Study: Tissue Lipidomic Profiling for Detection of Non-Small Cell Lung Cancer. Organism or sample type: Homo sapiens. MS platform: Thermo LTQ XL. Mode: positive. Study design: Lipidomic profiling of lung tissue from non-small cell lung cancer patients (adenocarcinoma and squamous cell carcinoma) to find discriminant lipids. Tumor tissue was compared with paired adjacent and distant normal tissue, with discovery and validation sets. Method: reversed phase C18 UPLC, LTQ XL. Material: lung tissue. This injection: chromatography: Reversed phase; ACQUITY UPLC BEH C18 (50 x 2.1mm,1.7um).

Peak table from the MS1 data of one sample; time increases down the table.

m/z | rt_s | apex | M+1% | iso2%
758.371 | 477 | 9.5e4 | 37 | -
758.767 | 477 | 6.7e4 | - | -
758.204 | 477 | 5.0e4 | - | -
758.159 | 477 | 4.7e4 | - | -
759.819 | 477 | 4.3e4 | 78 | -
758.919 | 477 | 4.1e4 | - | -
874.537 | 477 | 4.0e4 | - | -
190.146 | 477 | 2.8e4 | - | -
197.201 | 478 | 1.3e5 | - | -
758.688 | 478 | 1.3e5 | - | -
759.704 | 478 | 7.6e4 | - | -
759.011 | 478 | 4.7e4 | - | -
759.336 | 478 | 4.5e4 | - | -
759.111 | 478 | 4.1e4 | 173 | -
743.580 | 478 | 3.1e4 | - | -
758.092 | 478 | 3.0e4 | - | -
758.665 | 479 | 2.3e5 | - | -
759.473 | 479 | 1.2e5 | 38 | -
724.528 | 479 | 8.3e4 | - | -
758.778 | 479 | 8.2e4 | 49 | 35
273.508 | 479 | 7.4e4 | - | -
758.214 | 479 | 5.2e4 | - | -
758.804 | 479 | 4.9e4 | - | -
759.826 | 479 | 3.8e4 | - | -
759.024 | 479 | 3.5e4 | - | -
821.587 | 479 | 3.4e4 | - | -
758.375 | 480 | 1.0e5 | - | -
759.656 | 480 | 9.1e4 | - | -
758.762 | 480 | 8.1e4 | - | -
758.167 | 480 | 4.5e4 | - | -
618.516 | 480 | 3.4e4 | - | -
199.059 | 480 | 2.9e4 | - | -
199.077 | 480 | 2.6e4 | - | -
758.291 | 481 | 5.0e4 | - | -
759.127 | 481 | 3.9e4 | - | -
758.243 | 481 | 3.7e4 | - | -
759.253 | 481 | 3.3e4 | - | -
758.172 | 481 | 2.6e4 | - | -
192.978 | 481 | 2.5e4 | - | -
759.681 | 481 | 9.8e4 | 36 | -
758.736 | 481 | 8.2e4 | - | -
199.066 | 481 | 7.9e4 | - | -
171.575 | 481 | 5.9e4 | - | -
282.947 | 481 | 3.0e4 | - | -
820.583 | 482 | 6.5e4 | - | -
785.669 | 482 | 5.4e4 | - | -
192.856 | 482 | 4.7e4 | - | -
1478.118 | 482 | 4.5e4 | - | -
192.984 | 482 | 2.9e4 | - | -
784.519 | 483 | 1.8e5 | 48 | -
758.783 | 483 | 5.0e4 | - | -
196.399 | 483 | 4.4e4 | - | -
710.512 | 483 | 4.1e4 | - | -
758.339 | 483 | 3.8e4 | 182 | -
698.512 | 483 | 2.8e4 | - | -
785.548 | 484 | 2.0e5 | 29 | -
785.637 | 484 | 1.1e5 | 38 | -
759.416 | 484 | 3.8e4 | - | -
784.323 | 484 | 3.5e4 | 120 | -
784.300 | 484 | 3.4e4 | 103 | -
784.277 | 484 | 3.1e4 | 112 | -
1458.128 | 484 | 2.8e4 | - | -
812.542 | 485 | 7.0e4 | - | -
758.756 | 485 | 5.0e4 | - | -
174.354 | 485 | 4.1e4 | - | -
785.444 | 485 | 3.4e4 | - | -
1487.155 | 485 | 3.2e4 | - | -
1229.929 | 485 | 2.8e4 | - | -
1479.119 | 485 | 2.3e4 | - | -
196.149 | 486 | 1.0e5 | - | -
838.561 | 486 | 6.6e4 | - | -
806.567 | 486 | 5.1e4 | - | -
759.490 | 486 | 4.5e4 | - | -
784.382 | 486 | 4.4e4 | 134 | -
785.724 | 486 | 3.7e4 | - | -
774.529 | 486 | 3.4e4 | - | -
787.143 | 486 | 2.6e4 | - | -
784.268 | 486 | 2.2e4 | - | -
758.526 | 487 | 1.1e5 | - | -
786.569 | 487 | 1.0e5 | - | -
784.684 | 487 | 7.8e4 | 69 | -
841.577 | 487 | 4.9e4 | - | -
174.243 | 487 | 3.4e4 | - | -
900.554 | 487 | 2.4e4 | - | -
784.646 | 487 | 1.8e5 | 51 | -
784.481 | 487 | 8.7e4 | - | -
784.732 | 487 | 5.4e4 | - | -
736.586 | 487 | 5.3e4 | 44 | -
778.559 | 487 | 3.8e4 | - | -
1142.381 | 487 | 2.9e4 | - | -
737.532 | 487 | 2.5e4 | - | -
706.538 | 488 | 1.2e5 | - | -
784.451 | 488 | 7.4e4 | - | -
786.628 | 488 | 7.2e4 | - | -
816.572 | 488 | 7.1e4 | 45 | -
740.557 | 488 | 6.6e4 | - | -
740.547 | 488 | 5.9e4 | - | -
1474.082 | 488 | 4.0e4 | - | -
1480.037 | 489 | 2.2e5 | 73 | 40
717.590 | 489 | 9.9e4 | 52 | -
